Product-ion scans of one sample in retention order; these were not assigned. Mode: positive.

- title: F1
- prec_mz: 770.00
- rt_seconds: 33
Product m/z, rel_int
130.061, 18
146.066, 25
165.063, 16
168.088, 27
182.089, 17
211.108, 14
226.136, 18
245.051, 21
289.088, 100
379.119, 19
452.147, 14
515.135, 15
542.205, 17
766.822, 49
END

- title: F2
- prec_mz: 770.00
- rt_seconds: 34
Product m/z, rel_int
115.063, 16
116.073, 15
120.088, 20
132.107, 19
153.061, 15
159.087, 27
167.049, 15
245.051, 19
245.063, 29
266.097, 15
289.083, 100
350.144, 15
445.151, 17
455.210, 17
END

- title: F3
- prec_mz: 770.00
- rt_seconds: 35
Product m/z, rel_int
72.084, 26
120.091, 28
131.054, 22
136.084, 27
159.082, 49
168.084, 20
176.103, 29
245.060, 100
284.117, 19
289.090, 36
295.145, 26
345.115, 21
353.086, 20
642.334, 19
END

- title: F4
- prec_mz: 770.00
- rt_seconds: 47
Product m/z, rel_int
85.030, 20
120.091, 17
181.057, 27
188.078, 100
221.104, 17
289.080, 23
299.072, 17
301.183, 17
319.083, 23
335.198, 21
425.154, 20
456.363, 20
577.153, 21
584.134, 24
END

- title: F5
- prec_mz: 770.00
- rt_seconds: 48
Product m/z, rel_int
93.073, 30
120.090, 50
123.023, 31
146.068, 51
174.057, 31
188.081, 100
292.107, 30
309.110, 47
317.087, 28
332.167, 36
359.110, 31
369.165, 26
542.132, 27
578.163, 31
END

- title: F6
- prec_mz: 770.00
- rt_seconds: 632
Product m/z, rel_int
105.070, 26
107.086, 40
109.102, 48
131.085, 25
133.103, 22
149.133, 22
313.277, 35
395.366, 25
564.297, 28
654.594, 100
656.608, 46
682.638, 69
683.642, 43
696.658, 22
END

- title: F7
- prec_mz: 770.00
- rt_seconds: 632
Product m/z, rel_int
93.070, 36
133.102, 44
147.113, 52
185.131, 35
283.259, 85
313.276, 38
429.377, 38
564.287, 42
636.597, 48
654.608, 89
682.636, 100
683.637, 55
684.647, 33
696.659, 35
END

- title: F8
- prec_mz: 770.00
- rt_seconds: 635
Product m/z, rel_int
133.099, 60
135.117, 54
147.117, 58
159.116, 62
262.253, 54
283.269, 50
313.272, 53
413.378, 100
534.482, 72
564.291, 66
654.607, 76
655.603, 78
683.630, 66
696.643, 54
END

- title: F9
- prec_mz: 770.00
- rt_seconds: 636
Product m/z, rel_int
161.132, 38
175.148, 36
283.240, 30
283.265, 48
413.378, 80
414.374, 32
534.490, 41
550.273, 64
551.277, 41
636.600, 33
654.604, 100
655.605, 36
682.645, 78
683.633, 50
END

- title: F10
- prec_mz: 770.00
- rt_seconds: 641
Product m/z, rel_int
133.103, 45
145.104, 39
159.118, 41
161.134, 45
213.161, 41
262.254, 47
283.262, 80
313.274, 44
413.379, 58
550.274, 100
564.287, 67
654.604, 44
682.632, 79
683.645, 39
END

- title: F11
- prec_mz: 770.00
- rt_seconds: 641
Product m/z, rel_int
95.085, 23
105.070, 25
119.086, 35
145.099, 29
159.116, 28
161.132, 24
283.239, 38
335.256, 30
413.378, 24
550.271, 100
551.278, 29
654.606, 25
682.631, 53
683.634, 27
END

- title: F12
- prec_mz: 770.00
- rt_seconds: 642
Product m/z, rel_int
121.102, 30
145.101, 39
147.118, 31
159.117, 43
173.134, 38
185.131, 30
255.208, 30
262.256, 32
283.260, 41
313.271, 38
413.375, 43
550.273, 100
564.281, 31
682.640, 77
END

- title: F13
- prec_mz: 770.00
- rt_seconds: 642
Product m/z, rel_int
105.071, 38
119.087, 44
133.102, 38
147.117, 45
159.117, 50
283.242, 51
283.264, 86
313.275, 80
413.378, 65
550.268, 98
551.508, 41
564.291, 61
682.629, 100
683.635, 50
END

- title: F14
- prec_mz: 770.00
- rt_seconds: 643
Product m/z, rel_int
81.069, 49
105.070, 47
109.103, 77
133.104, 51
145.101, 55
159.115, 76
283.263, 94
313.272, 46
413.371, 59
550.261, 55
550.280, 56
551.279, 60
564.290, 79
682.631, 100
END

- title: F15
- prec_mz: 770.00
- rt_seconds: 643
Product m/z, rel_int
121.101, 55
133.101, 44
135.119, 65
145.103, 48
147.117, 44
175.147, 46
283.260, 100
313.272, 47
429.370, 43
550.268, 83
551.268, 55
564.290, 85
654.605, 52
682.634, 83
END

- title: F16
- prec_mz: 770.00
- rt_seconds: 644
Product m/z, rel_int
107.086, 36
119.088, 43
133.099, 37
149.131, 43
159.117, 56
161.133, 49
175.150, 34
189.162, 41
262.255, 36
283.267, 39
550.272, 100
564.286, 63
565.296, 36
682.630, 38
END

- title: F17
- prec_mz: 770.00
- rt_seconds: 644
Product m/z, rel_int
105.071, 49
107.090, 48
109.103, 75
119.086, 45
121.102, 44
133.102, 71
145.100, 47
147.117, 47
161.132, 57
283.267, 76
550.276, 81
564.289, 71
663.451, 48
682.633, 100
END

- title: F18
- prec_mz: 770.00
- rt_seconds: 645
Product m/z, rel_int
109.101, 56
119.087, 69
133.102, 63
135.116, 60
149.134, 59
161.134, 76
185.131, 57
283.261, 93
335.257, 76
550.266, 68
551.498, 53
564.287, 79
565.292, 53
682.636, 100
END

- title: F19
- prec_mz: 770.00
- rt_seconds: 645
Product m/z, rel_int
95.085, 46
119.086, 48
125.097, 37
133.101, 46
135.117, 42
159.116, 84
213.162, 46
283.264, 85
313.274, 49
411.369, 38
550.270, 58
564.283, 59
575.506, 37
682.635, 100
END

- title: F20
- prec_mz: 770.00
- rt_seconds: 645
Product m/z, rel_int
121.101, 90
133.103, 86
145.101, 82
159.116, 80
173.134, 53
199.148, 55
201.166, 64
283.266, 64
550.271, 92
551.267, 58
564.286, 87
663.438, 51
682.629, 100
683.640, 57
END

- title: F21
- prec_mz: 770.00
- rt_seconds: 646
Product m/z, rel_int
105.071, 58
109.102, 48
119.084, 61
121.100, 49
131.085, 46
133.101, 69
147.117, 47
283.263, 87
313.275, 54
495.257, 50
550.271, 90
564.289, 55
663.455, 56
682.636, 100
END

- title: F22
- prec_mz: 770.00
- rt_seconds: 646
Product m/z, rel_int
121.102, 44
123.117, 41
133.100, 41
145.101, 42
147.118, 42
149.135, 43
161.130, 39
283.262, 88
313.273, 62
550.271, 100
564.287, 68
654.607, 59
663.454, 75
682.638, 57
END

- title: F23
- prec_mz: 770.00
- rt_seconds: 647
Product m/z, rel_int
93.071, 58
133.101, 61
145.100, 81
147.117, 53
149.133, 64
201.168, 51
283.266, 90
313.275, 80
411.365, 74
495.267, 73
550.269, 96
607.388, 80
663.451, 81
682.630, 100
END

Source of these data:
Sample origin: Sceletium
Material: leaf
Extract: methanol
Method: UPLC BEH C18, Synapt G2 qToF, ESI positive, MSE
Project: Sceletium Molecular Networking - All Data
Tags: sceletium, alkaloid
MassIVE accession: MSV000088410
